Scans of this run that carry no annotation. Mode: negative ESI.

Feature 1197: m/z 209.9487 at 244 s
strong (>30%): 61.9869 209.9484

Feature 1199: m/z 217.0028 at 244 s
strong (>30%): 59.0124 174.9916
medium (5-30%): 217.0031
weak (<5%): 132.9810

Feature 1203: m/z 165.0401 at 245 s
strong (>30%): 149.0085
medium (5-30%): 74.9893 92.9998 165.0400
weak (<5%): 91.0206

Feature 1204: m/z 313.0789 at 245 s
strong (>30%): 91.0207
medium (5-30%): 74.9893 92.9998 223.0287
weak (<5%): 54.9303 90.9464

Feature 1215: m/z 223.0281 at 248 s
strong (>30%): 223.0279
weak (<5%): 59.0123 61.9868 74.9893 92.9999 149.0083 180.9643 206.9965

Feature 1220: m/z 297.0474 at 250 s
strong (>30%): 149.0088 264.9852 297.0471
medium (5-30%): 58.0132 76.8845 97.9111 214.2697 270.8377

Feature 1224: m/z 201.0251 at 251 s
strong (>30%): 59.0124
medium (5-30%): 159.0139 201.0247
weak (<5%): 157.0343

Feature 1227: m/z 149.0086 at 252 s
strong (>30%): 149.0085
medium (5-30%): 65.0130 65.9970 92.9999
weak (<5%): 63.0558 131.0599

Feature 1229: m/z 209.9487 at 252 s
strong (>30%): 61.9869 209.9485

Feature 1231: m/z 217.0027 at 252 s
strong (>30%): 59.0124 174.9917
medium (5-30%): 217.0030
weak (<5%): 132.9809

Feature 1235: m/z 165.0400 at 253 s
strong (>30%): 149.0085
medium (5-30%): 91.0208 93.0000 165.0400
weak (<5%): 74.9892

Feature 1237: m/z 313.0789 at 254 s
strong (>30%): 91.0207
medium (5-30%): 74.9893 93.0001
weak (<5%): 186.8764 190.1853 207.0896 223.0293 245.2680 246.1426

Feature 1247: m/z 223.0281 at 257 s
strong (>30%): 223.0279
weak (<5%): 61.9868 74.9893 92.9999 149.0084 194.9818 206.9970

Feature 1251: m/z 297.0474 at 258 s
strong (>30%): 149.0084 264.9852 297.0469
medium (5-30%): 53.9370 54.0471 64.0116

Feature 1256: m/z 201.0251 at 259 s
strong (>30%): 59.0124
medium (5-30%): 157.0344 159.0142 201.0249

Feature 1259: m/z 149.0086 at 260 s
strong (>30%): 149.0085
medium (5-30%): 65.0130 93.0000
weak (<5%): 67.0311 74.9895 82.9931 90.1073

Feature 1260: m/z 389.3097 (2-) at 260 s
strong (>30%): 59.0124
medium (5-30%): 55.3480 64.3143 65.5123 129.7019 149.5907 163.5487 179.9108 282.9947 297.8771 299.0291 405.8051

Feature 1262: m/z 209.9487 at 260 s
strong (>30%): 61.9869 209.9485

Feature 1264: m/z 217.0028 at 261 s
strong (>30%): 59.0124 174.9915
medium (5-30%): 217.0023
weak (<5%): 132.9808

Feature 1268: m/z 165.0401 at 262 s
strong (>30%): 149.0085
medium (5-30%): 74.9893 92.9998 165.0399
weak (<5%): 91.0207

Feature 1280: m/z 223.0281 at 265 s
strong (>30%): 223.0279
weak (<5%): 59.0123 61.9869 74.9892 92.9999 149.0086 180.9637 194.9814 206.9968

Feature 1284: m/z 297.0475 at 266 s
strong (>30%): 149.0083 264.9857 297.0471
medium (5-30%): 64.0105 71.0439 91.1192 200.9308 281.0150

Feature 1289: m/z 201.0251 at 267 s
strong (>30%): 59.0124
medium (5-30%): 157.0345 159.0139 201.0249

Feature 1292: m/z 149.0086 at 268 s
strong (>30%): 149.0086
medium (5-30%): 74.9894 93.0000
weak (<5%): 65.0131 65.9970

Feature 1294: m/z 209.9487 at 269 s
strong (>30%): 61.9869 209.9485

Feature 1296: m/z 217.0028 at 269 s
strong (>30%): 59.0124 174.9917
medium (5-30%): 217.0023
weak (<5%): 132.9808

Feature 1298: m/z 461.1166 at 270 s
strong (>30%): 89.0414 371.0662
medium (5-30%): 281.0157 339.0028 355.0363 445.0849
weak (<5%): 223.0274 264.9850 282.9954 317.6590 357.0160 375.0274 461.1168

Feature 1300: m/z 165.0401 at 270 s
strong (>30%): 149.0084
medium (5-30%): 74.9893 93.0000 165.0400
weak (<5%): 91.0207

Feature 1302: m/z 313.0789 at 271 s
strong (>30%): 91.0206
medium (5-30%): 74.9894 93.0000 223.0289
weak (<5%): 75.9613 230.9116 281.7765 297.0503

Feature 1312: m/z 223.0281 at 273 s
strong (>30%): 223.0280
weak (<5%): 59.0124 61.9869 74.9893 93.0000 148.9976 149.0084 206.9963

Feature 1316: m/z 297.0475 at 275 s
strong (>30%): 149.0086 264.9846 297.0466
medium (5-30%): 95.1104 281.0179

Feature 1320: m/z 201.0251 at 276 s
strong (>30%): 59.0124
medium (5-30%): 159.0140 201.0249
weak (<5%): 157.0343

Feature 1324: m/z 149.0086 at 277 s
strong (>30%): 149.0085
medium (5-30%): 65.0130 65.9969 74.9894 93.0001
weak (<5%): 54.0622 91.0285 100.0672

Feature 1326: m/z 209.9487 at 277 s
strong (>30%): 61.9869 209.9486

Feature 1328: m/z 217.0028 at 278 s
strong (>30%): 59.0124 174.9917
medium (5-30%): 217.0032
weak (<5%): 132.9809

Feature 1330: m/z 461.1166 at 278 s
strong (>30%): 89.0414 371.0660
medium (5-30%): 281.0158 282.9951 339.0033 355.0352 445.0849
weak (<5%): 139.1485 223.0281 264.9865 299.0262 357.0142 375.0235 461.1195

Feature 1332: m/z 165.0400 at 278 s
strong (>30%): 149.0085
medium (5-30%): 74.9894 92.9999 165.0401
weak (<5%): 91.0207

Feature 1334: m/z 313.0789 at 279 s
strong (>30%): 91.0207
medium (5-30%): 74.9895 93.0000 223.0278
weak (<5%): 201.8401 220.7655

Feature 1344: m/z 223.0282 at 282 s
strong (>30%): 223.0280
weak (<5%): 59.0123 61.9869 74.9893 92.9997 149.0084 180.9655 194.9807 206.9968

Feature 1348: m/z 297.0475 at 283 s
strong (>30%): 149.0086 264.9838 297.0473
medium (5-30%): 54.0338 66.9387 281.0158

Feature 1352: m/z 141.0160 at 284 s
strong (>30%): 59.0124
weak (<5%): 99.0049

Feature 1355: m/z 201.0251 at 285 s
strong (>30%): 59.0124
medium (5-30%): 159.0139 201.0249
weak (<5%): 157.0346

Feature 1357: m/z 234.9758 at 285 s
strong (>30%): 59.0124
medium (5-30%): 207.9507
weak (<5%): 85.9125 98.0057 103.9150

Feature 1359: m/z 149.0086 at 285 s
strong (>30%): 149.0085
medium (5-30%): 92.9999
weak (<5%): 74.9894

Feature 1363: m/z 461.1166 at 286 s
strong (>30%): 89.0414 371.0660
medium (5-30%): 281.0159 282.9959 339.0040 355.0346 445.0853
weak (<5%): 223.0269 264.9830 375.0252 461.1164

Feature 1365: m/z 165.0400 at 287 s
strong (>30%): 149.0084
medium (5-30%): 74.9892 93.0000 165.0399
weak (<5%): 91.0206 150.0081

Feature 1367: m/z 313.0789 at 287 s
strong (>30%): 91.0206
medium (5-30%): 74.9893 93.0000
weak (<5%): 223.0275 247.0722 292.0647 305.0660

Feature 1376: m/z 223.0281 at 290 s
strong (>30%): 223.0280
weak (<5%): 59.0121 74.9893 93.0000 149.0083 206.9963 209.2599

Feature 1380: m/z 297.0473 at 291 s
strong (>30%): 149.0085 264.9845 297.0478
medium (5-30%): 281.0159

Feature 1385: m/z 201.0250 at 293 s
strong (>30%): 59.0124
medium (5-30%): 157.0349 158.8925 159.0138 201.0248
weak (<5%): 99.9243 101.8667 134.1590 159.8929

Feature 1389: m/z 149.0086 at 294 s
strong (>30%): 149.0085
medium (5-30%): 65.9971 74.9893 92.9996

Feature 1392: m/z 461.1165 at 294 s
strong (>30%): 89.0414 371.0659
medium (5-30%): 281.0158 282.9952 339.0031 355.0347 445.0855
weak (<5%): 223.0283 264.9850 269.0870 357.0135 374.6570 375.0273 461.1152

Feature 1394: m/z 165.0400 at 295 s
strong (>30%): 149.0085
medium (5-30%): 74.9893 92.9999 165.0399
weak (<5%): 91.0207

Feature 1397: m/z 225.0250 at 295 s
strong (>30%): 225.0251
weak (<5%): 105.8584 113.0271 180.0640 190.0269

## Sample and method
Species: Homo sapiens
Mass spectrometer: Thermo Scientific Q Exactive Orbitrap
Time: run-in start (before transplantation)
Method: lipidomics negative mode
Clinical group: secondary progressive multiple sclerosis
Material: cerebrospinal fluid
Treatment: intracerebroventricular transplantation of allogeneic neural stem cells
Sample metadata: time group: START
Title: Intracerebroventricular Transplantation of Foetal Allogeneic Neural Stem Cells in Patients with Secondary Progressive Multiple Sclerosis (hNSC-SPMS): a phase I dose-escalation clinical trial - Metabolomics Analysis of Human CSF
